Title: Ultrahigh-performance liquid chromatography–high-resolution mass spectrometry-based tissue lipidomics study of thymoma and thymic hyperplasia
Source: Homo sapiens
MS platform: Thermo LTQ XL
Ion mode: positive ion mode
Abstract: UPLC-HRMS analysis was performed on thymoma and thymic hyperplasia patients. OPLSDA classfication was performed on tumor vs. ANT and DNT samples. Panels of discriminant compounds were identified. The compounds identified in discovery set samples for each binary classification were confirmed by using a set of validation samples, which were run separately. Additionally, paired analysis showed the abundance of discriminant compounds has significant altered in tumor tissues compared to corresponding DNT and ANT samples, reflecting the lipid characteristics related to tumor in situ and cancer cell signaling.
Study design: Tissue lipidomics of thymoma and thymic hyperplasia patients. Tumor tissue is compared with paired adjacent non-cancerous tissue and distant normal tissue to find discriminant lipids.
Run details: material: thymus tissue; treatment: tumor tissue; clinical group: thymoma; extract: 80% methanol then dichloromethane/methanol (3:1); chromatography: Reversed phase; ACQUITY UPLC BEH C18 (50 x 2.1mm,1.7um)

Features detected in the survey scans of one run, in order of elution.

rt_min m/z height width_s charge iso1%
1.21 665.618 2.5e4 12 - -
1.21 710.662 2.4e4 7 - -
1.21 133.097 2.2e4 5 - -
1.21 198.305 2.1e4 9 - -
1.21 176.123 2.0e4 13 - -
1.21 696.584 1.6e4 9 - -
1.21 507.311 1.5e4 6 - -
1.21 322.241 1.3e4 10 - -
1.23 688.368 1.1e5 9 1 45
1.23 665.576 7.5e4 10 1 47
1.23 200.094 5.8e4 10 - -
1.23 717.174 3.7e4 8 - -
1.23 574.501 3.2e4 3 2 89
1.23 247.236 3.1e4 5 - -
1.23 429.332 2.9e4 10 - -
1.23 601.505 2.7e4 10 - -
1.23 679.519 2.4e4 11 - -
1.23 408.308 2.2e4 9 - -
1.23 341.316 2.0e4 9 - -
1.23 382.331 1.6e4 22 - -
1.24 198.227 8.1e4 5 - -
1.24 928.774 6.2e4 9 - -
1.24 651.548 4.8e4 5 1 39
1.24 723.139 4.4e4 10 - -
1.24 484.330 4.3e4 11 - -
1.24 727.600 3.7e4 6 - -
1.24 667.605 2.6e4 10 - -
1.24 386.354 2.2e4 19 - -
1.24 506.360 2.2e4 16 - -
1.24 278.249 2.0e4 9 - -
1.24 566.405 2.0e4 3 - -
1.24 148.065 1.7e4 10 - -
1.24 549.408 1.3e4 6 - -
1.25 647.502 8.6e4 10 1 35
1.25 198.225 8.2e4 5 - -
1.25 366.231 7.1e4 16 1 14
1.25 631.524 3.8e4 13 1 62
1.25 918.745 3.6e4 9 1 82
1.25 574.519 2.6e4 10 - -
1.25 464.310 1.8e4 5 - -
1.25 423.306 1.6e4 14 - -
1.25 148.058 1.4e4 6 - -
1.25 509.382 1.2e4 4 - -
1.27 753.614 2.5e4 6 - -
1.27 723.122 1.4e4 8 - -
1.28 602.462 1.8e4 7 - -
1.28 489.113 1.3e4 11 - -
1.30 563.532 1.3e5 4 - -
1.30 296.295 9.3e4 14 1 14
1.30 422.303 8.1e4 13 - -
1.30 299.301 2.1e4 10 - -
1.30 384.357 1.7e4 10 - -
1.30 482.339 1.6e4 7 - -
1.30 384.337 1.4e4 9 - -
1.31 396.293 2.1e4 6 - -
1.31 618.360 1.5e4 14 - -
1.33 615.581 1.6e4 5 - -
1.33 601.334 1.4e4 11 - -
1.34 334.310 2.5e4 12 1 23
1.34 950.633 2.1e4 7 - -
1.34 325.322 2.1e4 10 - -
1.34 551.550 1.6e4 9 1 44
1.36 444.362 1.3e4 17 - -
1.37 426.466 5.4e4 6 1 22
1.37 947.644 2.2e4 6 1 60
1.39 469.284 1.7e4 10 - -
1.39 931.649 1.5e4 6 1 75
1.39 951.638 1.4e4 7 - -
1.40 703.506 1.5e4 9 2 64
1.42 577.565 4.5e4 11 1 36
1.42 725.519 1.4e4 6 2 48
1.45 716.401 1.0e5 8 1 34
1.45 358.278 1.0e5 14 1 11
1.45 476.409 1.9e4 9 1 31
1.45 681.492 1.6e4 8 2 66
1.47 123.055 6.6e4 230 - -
1.48 508.435 5.6e4 9 1 19
1.48 130.159 1.8e4 12 - -
1.48 328.321 1.3e4 7 - -
1.50 237.092 8.1e4 11 1 5
1.50 177.034 6.1e4 12 - -
1.50 429.404 3.4e4 10 1 26
1.50 172.133 1.8e4 7 - -
1.50 659.479 1.7e4 5 2 67
1.50 103.123 1.3e4 29 - -
1.51 170.066 3.2e4 10 - -
1.55 437.362 3.9e4 7 1 24
1.56 500.467 1.8e4 9 1 28
1.56 539.550 1.3e4 6 - -
1.58 306.277 6.9e4 6 1 11
1.59 615.579 3.8e4 7 1 35
1.59 780.228 1.4e4 5 2 92
1.61 105.042 8.6e4 8 - -
1.61 348.266 5.8e4 7 1 16
1.61 198.227 2.2e4 10 - -
1.61 793.236 1.7e4 7 2 106
1.63 620.634 2.2e4 12 - -
1.63 552.401 1.9e4 11 1 36
1.63 947.887 1.8e4 6 2 146
1.63 703.564 1.5e4 7 1 47
